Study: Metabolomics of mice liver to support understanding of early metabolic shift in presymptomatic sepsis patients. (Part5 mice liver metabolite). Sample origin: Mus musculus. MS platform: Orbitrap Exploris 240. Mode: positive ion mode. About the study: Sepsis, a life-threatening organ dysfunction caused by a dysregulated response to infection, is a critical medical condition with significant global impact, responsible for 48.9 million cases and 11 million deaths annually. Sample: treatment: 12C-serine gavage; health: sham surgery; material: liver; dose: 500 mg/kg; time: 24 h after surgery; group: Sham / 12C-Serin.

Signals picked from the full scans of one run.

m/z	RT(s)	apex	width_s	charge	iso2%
341.305	484	2.8e5	13	-	-
223.169	484	2.5e5	15	-	-
217.106	484	2.4e5	11	-	-
249.206	485	1.5e6	4	1	-
359.316	485	4.8e5	15	-	-
184.170	485	3.3e5	3	-	-
271.188	485	3.1e5	4	-	-
245.100	485	2.1e5	59	-	-
255.157	485	2.0e5	4	-	-
115.112	485	1.8e5	3	-	-
117.091	485	1.7e5	10	-	-
215.164	485	1.6e5	3	-	-
381.298	486	1.1e6	13	1	-
219.138	486	6.6e5	4	-	-
616.177	486	6.5e5	3	1	-
682.290	486	5.6e5	60	-	-
254.211	486	4.6e5	6	-	-
620.363	486	3.9e5	3	-	-
85.065	486	1.6e5	49	-	-
304.175	486	1.5e5	75	-	-
230.248	486	8.1e5	3	-	-
214.253	487	5.4e5	3	-	-
283.188	487	3.3e5	3	-	-
225.128	487	2.3e5	3	-	-
193.159	487	2.3e5	9	-	-
450.825	487	1.6e5	51	-	-
243.195	487	1.5e5	11	-	-
251.163	487	1.5e5	3	-	-
331.217	488	3.0e5	4	-	-
209.154	488	1.4e6	4	-	-
189.112	488	7.8e5	3	-	-
129.055	488	7.1e5	3	-	-
706.328	488	4.6e5	3	-	-
253.180	488	4.5e5	6	-	-
135.117	488	4.1e5	4	-	-
143.070	488	4.0e5	4	-	-
430.347	488	3.0e5	3	-	-
149.132	488	2.8e5	3	-	-
111.044	488	2.7e5	3	-	-
377.301	488	2.0e5	16	-	-
221.117	489	1.3e6	3	-	-
249.146	489	8.5e5	3	-	-
177.127	489	4.2e5	4	-	-
153.127	489	3.8e5	4	-	-
253.141	489	3.2e5	4	-	-
149.060	489	2.6e5	3	-	-
219.174	489	2.4e5	7	-	-
97.065	489	1.5e5	38	-	-
281.247	489	1.5e5	39	-	-
278.209	490	1.3e6	3	-	-
290.269	490	1.1e6	3	-	-
277.180	490	8.8e5	3	-	-
310.235	490	7.2e5	3	-	-
135.080	490	4.3e5	3	-	-
294.206	490	4.0e5	3	-	-
149.096	490	1.9e5	3	-	-
239.201	490	1.9e5	11	-	-
278.888	490	1.5e5	64	-	-
272.258	490	1.5e5	3	-	-
182.009	490	2.2e5	3	-	-
163.977	492	1.3e6	3	-	-
149.961	492	2.9e5	9	-	-
347.125	493	1.1e6	4	1	-
311.128	493	5.6e5	3	-	-
223.075	493	3.2e5	3	-	-
252.172	493	3.1e5	6	-	-
451.353	493	2.9e5	3	-	-
356.186	493	2.4e5	4	-	-
217.162	493	1.6e5	11	-	-
230.248	493	4.5e5	5	-	-
344.243	493	1.9e5	3	-	-
177.055	494	6.8e5	3	-	-
129.127	494	3.2e5	3	-	-
217.143	494	1.8e5	12	-	-
149.023	495	1.4e6	5	-	-
239.162	495	9.1e5	5	-	-
251.128	495	3.3e5	3	-	-
111.117	495	8.8e5	5	-	-
304.300	495	7.8e5	3	-	-
507.793	495	5.5e5	7	-	-
263.081	495	5.4e5	3	-	-
521.773	495	5.2e5	8	-	-
580.365	495	4.4e5	3	-	-
535.837	496	1.3e6	3	-	-
513.824	496	1.0e6	3	-	-
337.075	496	7.9e5	3	-	-
229.143	496	6.1e5	3	-	-
225.060	496	5.6e5	3	-	-
343.209	496	2.3e5	3	-	-
226.951	496	2.1e5	57	-	-
288.290	497	1.6e6	3	-	-
491.309	497	1.4e6	3	2	-
469.296	497	1.1e6	3	2	-
315.093	497	9.2e5	3	-	-
224.062	497	6.0e5	3	-	-
299.062	497	6.0e5	3	-	-
332.120	497	5.8e5	3	-	-
298.082	497	5.4e5	3	-	-
430.888	497	5.0e5	3	-	-
788.480	497	4.9e5	3	-	-
288.253	497	4.6e5	3	-	-
432.885	497	4.2e5	3	-	-
447.785	497	3.8e5	3	-	-
832.505	497	3.3e5	3	1	-
428.891	497	2.7e5	3	-	-
243.195	497	2.1e5	10	-	-
268.227	497	7.5e5	3	-	-
700.427	497	6.0e5	3	-	-
656.401	497	4.7e5	3	-	-
325.201	499	6.7e5	3	-	-
711.440	499	2.5e5	7	2	-
173.078	499	1.5e5	42	-	-
645.401	499	1.4e6	4	2	-
667.414	499	9.1e5	4	2	-
689.428	499	4.4e5	4	2	-
185.154	499	3.8e5	4	-	-
167.143	499	3.3e5	4	-	-
279.195	499	2.3e5	3	-	-
267.157	499	2.2e5	5	-	-
149.132	499	1.9e5	3	-	-
222.112	499	1.6e5	53	-	-
249.183	500	9.3e5	3	-	-
209.190	500	8.9e5	4	-	-
337.271	500	3.6e5	12	-	-
153.127	500	2.9e5	9	-	-
107.085	500	1.4e5	32	-	-
191.179	501	8.8e5	4	1	-
310.201	501	6.5e5	3	-	-
135.117	501	4.7e5	3	-	-
315.157	501	2.6e5	3	-	-
475.449	501	1.7e5	52	-	-
265.180	501	1.6e5	3	-	-
294.206	501	1.0e6	3	1	-
964.583	501	3.3e5	3	-	-
237.185	501	2.7e5	8	-	-
277.180	501	2.5e5	7	-	-
758.571	501	2.2e5	8	-	-
460.781	501	2.1e5	9	-	-
832.505	502	1.4e6	3	1	12
425.270	502	1.4e6	3	2	-
403.257	502	7.9e5	3	-	-
876.532	502	7.9e5	4	1	-
920.557	502	5.0e5	3	1	-
221.117	502	4.7e5	4	-	-
272.258	502	4.5e5	4	-	-
307.248	502	2.7e5	5	-	-
115.039	502	2.1e5	5	-	-
683.293	502	1.8e5	45	-	-
231.159	503	1.5e6	4	1	-
175.096	503	7.5e5	3	-	-
101.023	503	4.8e5	3	-	-
119.034	503	4.2e5	3	-	-
269.173	503	3.0e5	4	-	-
392.243	503	2.8e5	3	-	-
612.374	503	1.7e6	3	1	-
568.348	503	1.4e6	3	1	-
524.322	503	9.5e5	3	1	-
480.296	503	6.7e5	3	-	-
436.269	503	4.0e5	3	-	-
353.266	503	3.1e5	59	-	-
194.116	503	1.8e5	51	-	-
226.141	503	1.6e5	24	-	-
297.204	504	6.1e5	62	-	-
810.601	504	1.5e5	6	-	-
367.257	505	4.5e5	3	-	-
294.920	505	5.6e5	4	-	-
330.227	505	3.1e5	3	-	-
86.060	505	2.3e5	4	-	-
267.925	505	2.1e5	45	-	-
183.102	506	4.6e5	5	-	-
256.191	506	4.4e5	3	-	-
165.091	506	2.2e5	4	-	-
135.080	506	2.1e5	4	-	-
296.222	506	1.9e5	3	-	-
310.201	507	7.8e5	3	-	-
368.301	507	4.2e5	3	-	-
205.159	507	3.7e5	3	-	-
265.180	507	2.1e5	4	-	-
301.248	508	6.9e5	3	-	-
289.194	508	2.4e5	3	-	-
291.195	509	1.1e6	4	1	-
331.188	509	8.5e5	4	-	-
165.055	509	3.4e5	4	-	-
253.143	509	3.2e5	4	-	-
197.081	509	2.6e5	3	-	-
307.248	509	2.3e5	3	-	-
365.278	509	8.3e5	3	-	-
240.232	510	3.9e5	4	-	-
186.185	510	3.0e5	3	-	-
263.222	511	4.7e5	4	-	-
279.195	511	1.6e5	5	-	-
221.117	511	1.2e6	4	1	-
280.248	511	7.5e5	4	-	-
238.144	511	6.1e5	3	-	-
294.206	511	3.6e5	4	-	-
320.243	511	3.6e5	7	-	-
315.135	511	3.4e5	3	-	-
230.211	513	3.8e5	4	-	-
367.245	513	1.5e5	4	-	-
253.215	513	2.5e5	8	-	-
594.396	513	1.7e5	3	-	-
189.073	515	1.3e6	72	-	-
87.084	515	2.1e5	11	-	-
256.263	515	2.0e5	70	-	-
241.216	516	1.6e5	33	-	-
235.169	516	1.2e6	3	1	-
256.300	516	8.4e5	5	1	-
703.508	518	1.5e5	20	2	-
485.811	518	1.1e6	5	-	-
247.167	518	1.6e5	5	-	-
129.055	519	6.0e5	3	-	-
337.246	519	1.7e5	5	-	-
255.123	519	1.5e5	3	-	-
189.112	520	7.7e5	3	-	-
267.157	520	7.4e5	3	-	-
87.044	520	5.7e5	4	-	-
101.060	520	3.3e5	5	-	-
316.321	520	2.1e5	3	-	-
337.235	521	5.3e5	3	-	-
297.242	521	5.1e5	3	-	-
332.280	521	4.9e5	3	-	-
279.232	521	4.5e5	3	-	-
315.253	521	3.7e5	3	-	-
382.295	522	4.7e5	3	-	-
404.277	522	1.5e5	3	-	-
315.264	522	8.3e5	3	1	-
181.159	522	1.8e5	5	-	-
698.264	524	2.5e5	54	-	-
186.185	524	2.1e5	3	-	-
87.078	524	1.9e5	4	-	-
288.253	524	1.6e5	5	-	-
212.201	525	4.4e5	4	-	-
219.174	525	3.8e5	7	-	-
279.204	525	2.9e5	3	-	-
163.075	525	2.9e5	4	-	-
177.127	526	3.0e5	5	-	-
98.984	526	2.9e5	5	-	-
211.109	526	2.3e5	5	-	-
332.292	526	1.8e5	4	-	-
193.122	526	1.4e5	4	-	-
678.338	526	1.7e5	41	-	-
447.346	526	1.6e5	43	-	-
313.274	527	1.7e5	60	-	-
269.211	527	1.7e5	5	-	-
444.362	528	1.0e6	5	1	-
451.276	528	9.8e5	4	1	-
474.354	528	4.8e5	4	-	-
613.169	528	3.7e5	4	-	-
681.996	528	1.9e5	11	-	-
174.128	528	1.6e5	64	-	-
429.340	528	1.6e6	4	-	-
540.269	528	1.3e6	4	1	-
841.654	528	1.2e6	3	-	-
467.239	528	1.1e6	4	1	-
376.293	528	9.9e5	4	-	-
213.149	528	8.8e5	4	-	-
203.086	528	7.8e5	3	-	-
863.587	528	7.6e5	3	1	-
879.552	528	6.8e5	3	-	-
91.738	528	6.5e5	3	-	-
868.657	528	4.6e5	3	1	-
503.290	528	4.2e5	4	-	-
94.180	528	4.1e5	3	-	-
413.321	528	3.9e5	3	-	-
513.244	528	3.9e5	4	-	-
93.853	528	3.6e5	3	-	-
412.336	528	3.5e5	3	-	-
497.273	528	3.4e5	3	-	-
878.545	528	3.1e5	3	-	-
107.588	528	2.9e5	3	-	-
322.952	528	2.2e5	5	-	-
145.967	528	1.6e5	71	-	-
130.963	528	1.6e5	66	-	-
119.959	528	1.5e5	73	-	-
299.258	528	1.4e5	5	-	-
315.301	529	1.5e6	4	1	-
316.321	529	6.9e5	3	-	-
581.232	529	5.1e5	4	-	-
457.358	529	4.7e5	4	-	-
603.214	529	1.8e5	3	-	-
127.956	529	1.7e5	29	-	-
425.363	529	1.6e5	18	-	-
783.552	530	1.1e6	3	-	-
349.259	530	7.0e5	3	-	-
267.172	530	6.0e5	3	-	-
271.238	530	3.1e5	3	-	-
215.093	530	1.5e5	40	-	-
257.211	530	1.4e6	3	-	-
310.310	530	1.3e6	13	1	-
366.285	530	7.7e5	4	-	-
102.091	530	1.6e5	45	-	-
335.125	531	1.4e6	3	1	-
387.214	531	6.8e5	3	-	-
248.258	531	5.3e5	3	-	-
310.201	531	3.2e5	3	-	-
380.301	531	2.9e5	3	-	-
351.099	532	3.1e5	3	-	-
344.186	532	2.5e5	3	-	-
277.237	532	1.8e5	3	-	-
163.039	532	1.6e6	5	1	-
195.102	532	5.2e5	3	-	-
265.216	532	5.1e5	3	-	-
177.091	532	1.9e5	3	-	-
266.209	533	1.3e6	3	1	-
269.247	533	5.4e5	5	-	-
223.096	533	3.6e5	4	-	-
475.449	533	1.7e5	11	-	-
317.115	533	1.5e5	3	-	-
450.825	533	1.5e5	12	-	-
332.293	534	3.6e5	7	-	-
309.119	534	2.8e5	4	-	-
382.837	534	2.2e5	24	-	-
445.277	534	1.8e5	3	-	-
222.112	534	1.7e5	23	-	-
383.204	535	7.9e5	3	-	-
378.249	535	3.0e5	3	-	-
223.064	536	1.1e6	3	-	-
167.055	536	6.7e5	3	-	-
129.055	536	6.3e5	3	-	-
371.101	536	6.0e5	3	1	-
203.128	536	4.3e5	4	-	-
281.173	536	3.9e5	4	-	-
299.062	536	3.4e5	3	-	-
149.045	536	2.7e5	3	-	-
143.070	536	2.5e5	4	-	-
111.044	536	2.2e5	5	-	-
226.951	536	1.7e5	12	-	-
224.063	536	1.6e5	3	-	-
222.183	536	1.4e6	3	-	-
298.082	536	4.7e5	3	-	-
299.079	536	2.8e5	3	-	-
181.071	536	2.5e5	3	-	-
411.094	536	2.3e5	3	-	-
87.085	536	1.6e5	7	-	-
330.210	537	1.9e5	6	-	-
194.116	538	1.8e5	14	-	-
317.115	538	4.5e5	3	-	-
181.050	538	4.2e5	3	-	-
359.291	538	3.2e5	4	-	-
683.294	538	1.7e5	11	-	-
207.174	538	1.7e5	11	-	-
310.201	538	1.6e5	5	-	-
116.107	538	1.6e5	23	-	-
233.211	539	5.8e5	4	-	-
553.408	539	2.0e5	22	-	-
332.331	540	3.4e5	4	-	-
698.263	540	2.4e5	24	-	-
173.078	540	1.5e5	11	-	-
129.055	540	3.9e5	4	-	-
277.237	540	3.3e5	3	-	-
217.143	540	3.2e5	9	-	-
267.925	540	1.5e5	12	-	-
399.235	541	6.9e5	4	-	-
359.243	541	3.1e5	4	-	-
271.227	541	1.3e6	5	1	-
293.209	541	1.9e5	3	-	-
269.211	541	1.6e5	4	-	-
309.204	541	1.5e5	13	-	-
285.242	542	7.6e5	5	1	-
275.258	543	5.7e5	5	-	-
71.086	543	1.8e5	28	-	-
233.190	543	1.0e6	3	-	-
275.222	543	7.3e5	4	-	-
292.285	543	5.7e5	4	-	-
355.215	543	4.0e5	3	-	-
485.811	543	3.5e5	24	-	-
183.174	543	2.1e5	5	-	-
392.281	544	6.0e5	5	-	-
169.086	544	1.9e5	12	-	-
396.241	544	1.8e5	4	-	-
83.060	544	1.6e5	14	-	-
719.492	545	6.6e5	3	-	-
397.236	545	5.7e5	6	-	-
357.244	545	4.3e5	5	-	-
406.297	545	3.3e5	4	-	-
415.247	545	2.9e5	5	-	-
375.255	545	2.8e5	3	-	-
179.064	545	2.1e5	20	-	-
196.170	545	1.8e5	72	-	-
659.482	545	2.4e5	18	1	-
783.982	545	2.3e5	6	-	-
131.070	545	1.9e5	7	-	-
394.317	545	1.9e5	4	-	-
324.274	545	1.7e5	16	-	-
283.175	545	1.7e5	51	-	-
422.348	545	1.5e5	3	-	-
321.167	546	6.4e5	4	-	-
747.926	546	2.8e5	6	-	-
746.983	546	2.6e5	5	-	-
450.824	546	1.7e5	7	-	-
710.534	547	2.9e5	5	-	-
200.201	547	1.2e6	5	-	-
297.082	547	3.9e5	4	-	-
592.128	547	2.2e5	3	-	-
416.367	548	1.4e6	4	1	-
363.320	548	3.5e5	3	-	-
421.322	548	3.3e5	3	-	-
746.301	548	2.9e5	8	-	-
945.377	548	2.9e5	14	-	-
245.100	548	1.7e5	24	-	-
